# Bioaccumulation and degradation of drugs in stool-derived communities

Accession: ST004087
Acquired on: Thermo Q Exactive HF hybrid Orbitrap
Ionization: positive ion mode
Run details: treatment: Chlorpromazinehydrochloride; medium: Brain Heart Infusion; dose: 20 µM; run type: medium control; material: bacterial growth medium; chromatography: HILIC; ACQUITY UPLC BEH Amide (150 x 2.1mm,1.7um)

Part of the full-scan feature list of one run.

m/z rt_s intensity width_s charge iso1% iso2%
459.227 73 3.2e5 9 - - -
298.116 73 3.7e6 10 1 18 -
283.123 73 6.5e5 7 - - -
200.996 73 6.5e5 14 - - -
278.141 73 5.2e5 9 - - -
139.123 74 1.0e6 8 - - -
278.186 74 4.2e5 10 - - -
450.191 74 3.3e5 5 - - -
201.991 74 3.2e5 12 - - -
222.087 74 7.6e5 7 - - -
295.111 74 6.4e5 9 - - -
177.139 74 5.6e5 9 - - -
321.192 74 4.3e5 5 - - -
182.093 74 3.9e5 7 - - -
263.124 75 1.8e6 12 - - -
206.056 75 5.7e5 6 - - -
231.080 75 5.3e5 9 - - -
376.059 75 5.1e5 7 - - -
69.033 75 4.6e5 9 - - -
281.186 75 3.9e5 11 - - -
156.066 75 3.8e5 10 - - -
207.124 75 6.8e5 46 - - -
573.243 75 4.4e5 6 - - -
210.124 75 3.8e5 13 - - -
333.202 75 3.6e5 9 - - -
211.108 76 1.9e6 11 - - -
239.139 76 9.7e5 9 - - -
537.536 76 3.7e5 51 - - -
81.017 76 4.5e6 5 - - -
301.129 76 4.2e6 7 1 15 -
127.039 76 1.8e6 7 - - -
311.074 76 7.4e5 8 - - -
218.092 76 3.5e5 10 - - -
69.034 76 3.4e5 8 - - -
169.058 77 1.9e6 5 - - -
229.138 77 6.6e5 5 - - -
260.112 77 5.9e5 6 - - -
242.022 77 3.5e5 4 - - -
616.334 77 3.2e5 12 - - -
120.081 77 2.2e6 12 1 11 -
231.134 77 1.8e6 8 1 14 20
446.196 77 1.4e6 13 1 25 -
199.189 77 1.1e6 64 - - -
239.175 77 7.2e5 7 - - -
293.147 77 3.5e5 5 - - -
81.017 77 4.0e6 1 - - -
166.086 77 3.8e6 10 1 9 -
74.097 77 2.5e6 2 - - -
230.102 77 1.9e6 26 - - -
212.092 77 6.0e5 18 - - -
160.097 77 4.8e5 6 - - -
235.108 77 4.5e5 7 - - -
323.112 77 3.5e5 10 - - -
146.081 78 5.1e5 7 - - -
228.085 78 5.0e5 10 - - -
181.134 78 1.8e6 13 1 11 -
363.203 78 3.8e5 5 - - -
468.178 78 3.2e5 8 - - -
241.155 79 2.4e6 8 - - -
195.113 79 1.2e6 7 - - -
171.149 79 9.0e5 59 - - -
259.129 79 6.5e5 9 - - -
364.185 79 5.9e5 12 - - -
159.092 79 5.1e5 8 - - -
263.106 79 4.7e5 7 - - -
140.053 79 4.6e5 6 - - -
344.054 79 3.6e5 6 - - -
342.203 79 4.6e6 14 1 20 -
86.097 79 3.3e6 2 - - -
316.187 79 1.4e6 22 1 18 -
132.066 79 1.1e6 7 - - -
223.144 79 1.8e6 9 1 13 -
184.097 79 6.3e5 13 - - -
144.066 79 5.9e5 7 - - -
227.011 79 4.4e5 5 - - -
168.048 79 4.2e5 6 - - -
223.108 79 3.5e5 14 - - -
202.107 80 3.5e5 12 - - -
124.095 80 2.0e6 8 - - -
224.092 80 6.4e5 9 - - -
81.017 81 3.7e6 5 - - -
251.103 81 8.6e5 8 - - -
168.121 81 4.9e5 8 - - -
338.169 81 4.5e5 12 - - -
79.035 82 4.6e5 11 - - -
201.123 82 1.9e6 10 1 8 -
169.134 82 7.2e5 10 - - -
252.109 82 4.4e6 8 1 9 3
201.102 82 1.7e6 9 - - -
172.097 82 7.5e5 18 - - -
180.088 82 5.7e5 8 - - -
286.176 82 4.2e5 15 - - -
190.107 83 1.7e6 16 1 9 -
397.245 83 9.2e5 11 1 25 -
136.095 83 6.9e5 7 - - -
115.087 83 6.4e5 7 - - -
253.191 83 4.5e5 13 - - -
197.092 83 1.1e6 7 - - -
136.062 83 9.1e5 10 - - -
125.107 83 8.0e5 9 - - -
249.084 83 7.5e5 4 - - -
161.092 84 3.0e6 6 1 8 -
322.049 84 1.2e6 7 - - -
257.113 84 7.0e5 7 - - -
127.061 84 4.9e5 2 - - -
143.082 84 4.0e5 10 - - -
273.160 84 4.9e5 13 - - -
60.045 85 3.0e6 10 - - -
74.097 85 2.7e6 7 - - -
492.118 85 9.3e5 5 - - -
507.118 85 5.5e5 5 - - -
263.150 85 5.4e5 17 - - -
89.060 85 5.2e5 60 - - -
453.271 85 4.3e5 20 - - -
119.090 85 3.9e5 22 - - -
384.347 85 5.7e5 47 - - -
202.180 85 4.4e5 19 - - -
390.202 85 3.8e5 10 - - -
128.045 85 3.8e5 2 - - -
316.129 86 1.6e6 7 1 25 -
250.059 86 6.1e5 8 - - -
254.102 86 3.7e5 6 - - -
128.082 86 2.9e6 7 1 7 -
413.240 86 2.0e6 12 1 22 -
246.113 86 1.7e6 7 - - -
435.222 86 1.5e6 9 1 23 -
127.062 86 9.4e5 2 - - -
222.087 86 6.1e5 9 - - -
232.119 86 4.4e5 18 - - -
299.033 86 4.3e5 5 - - -
445.181 86 3.7e5 6 - - -
337.104 86 3.5e5 5 - - -
312.028 87 9.9e5 7 - - -
193.134 87 9.9e5 8 1 14 -
142.098 87 9.0e5 7 - - -
125.071 87 4.1e6 39 - - -
81.017 87 3.0e6 3 - - -
110.035 87 1.0e6 8 - - -
213.100 87 7.2e5 7 - - -
200.092 87 1.3e6 15 1 10 -
127.062 87 8.8e5 4 - - -
81.017 88 3.2e6 6 - - -
74.097 88 3.0e6 3 1 6 -
225.160 88 1.1e6 13 1 15 -
430.267 88 6.1e5 10 1 29 -
218.102 89 4.3e6 5 1 11 -
215.102 89 1.8e6 15 - - -
206.046 89 1.6e6 8 - - -
222.020 89 7.0e5 9 - - -
240.084 89 5.5e5 5 - - -
565.567 89 3.4e5 12 - - -
205.097 89 3.4e5 10 - - -
248.103 89 1.2e6 9 - - -
267.077 89 1.0e6 10 - - -
395.160 89 7.2e5 4 - - -
214.108 89 6.5e5 10 - - -
417.142 89 4.2e5 4 - - -
287.175 89 3.5e5 11 - - -
178.098 90 1.3e6 10 1 11 -
198.087 90 6.7e5 7 - - -
307.150 90 6.5e5 11 - - -
186.076 90 6.8e5 12 - - -
127.039 90 1.1e6 9 - - -
312.134 91 2.1e6 11 - - -
218.085 91 8.2e5 10 - - -
181.061 92 1.1e6 7 - - -
353.090 92 4.0e5 7 - - -
130.086 92 3.6e6 9 1 8 -
287.163 92 8.3e5 5 - - -
426.190 92 8.2e5 5 1 20 -
338.342 92 5.4e5 46 - - -
151.123 92 4.2e5 8 - - -
428.152 92 4.1e5 4 - - -
196.097 92 3.3e5 6 - - -
104.107 93 4.5e6 3 1 5 -
267.145 93 3.2e6 8 1 12 -
154.086 93 3.0e6 8 1 10 -
154.097 93 1.9e6 6 1 8 -
118.123 93 1.8e6 7 - - -
181.097 93 1.4e6 9 - - -
142.123 93 1.3e6 10 - - -
351.093 93 1.2e6 6 - - -
572.308 93 7.8e5 9 - - -
150.091 93 7.7e5 16 - - -
558.292 93 4.5e5 9 - - -
154.050 93 4.3e5 5 - - -
61.273 93 3.9e5 7 - - -
145.076 93 1.6e6 5 - - -
332.200 93 1.0e6 5 - - -
134.096 93 5.8e5 7 - - -
71.086 93 5.1e5 5 - - -
290.153 93 4.6e5 6 - - -
61.040 94 1.6e6 11 - - -
305.153 94 5.4e5 4 - - -
433.175 94 3.6e5 5 - - -
191.048 94 3.0e6 5 1 8 -
366.185 94 8.8e5 4 1 27 -
125.090 94 7.4e5 41 - - -
230.048 94 1.7e6 5 - - -
248.113 94 6.3e5 10 - - -
